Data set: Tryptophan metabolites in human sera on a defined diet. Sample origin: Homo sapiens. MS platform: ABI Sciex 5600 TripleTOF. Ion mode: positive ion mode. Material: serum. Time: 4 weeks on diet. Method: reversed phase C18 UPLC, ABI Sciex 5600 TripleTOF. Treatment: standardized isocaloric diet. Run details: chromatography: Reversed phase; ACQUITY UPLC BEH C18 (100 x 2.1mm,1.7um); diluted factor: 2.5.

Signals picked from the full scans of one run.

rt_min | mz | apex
6.94 | 221.140 | 3.4e2
6.94 | 301.178 | 3.1e2
6.94 | 195.121 | 2.1e2
6.94 | 137.108 | 1.7e2
6.94 | 261.159 | 1.6e2
6.94 | 252.182 | 1.6e2
6.94 | 144.079 | 1.5e2
6.94 | 279.150 | 1.5e2
6.94 | 413.313 | 1.5e2
6.94 | 143.046 | 1.5e2
6.94 | 100.083 | 1.3e2
6.94 | 197.101 | 1.3e2
6.94 | 157.099 | 1.3e2
6.94 | 271.289 | 1.2e2
6.94 | 171.097 | 1.1e2
6.94 | 202.127 | 9.1e1
6.98 | 193.103 | 1.9e2
6.98 | 206.105 | 5.9e1
7.02 | 186.974 | 4.6e2
7.02 | 181.103 | 3.3e2
7.02 | 207.120 | 2.7e2
7.02 | 234.114 | 2.6e2
7.02 | 241.092 | 2.6e2
7.02 | 253.169 | 2.6e2
7.02 | 229.165 | 2.4e2
7.02 | 225.281 | 2.4e2
7.02 | 218.046 | 2.3e2
7.02 | 215.148 | 2.3e2
7.02 | 122.975 | 2.2e2
7.02 | 258.916 | 2.1e2
7.02 | 219.128 | 1.9e2
7.02 | 209.960 | 1.8e2
7.02 | 171.014 | 1.8e2
7.02 | 179.123 | 1.8e2
7.02 | 153.069 | 1.7e2
7.02 | 110.018 | 1.6e2
7.02 | 125.977 | 1.5e2
7.02 | 135.957 | 1.4e2
7.02 | 97.961 | 1.3e2
7.02 | 235.118 | 1.3e2
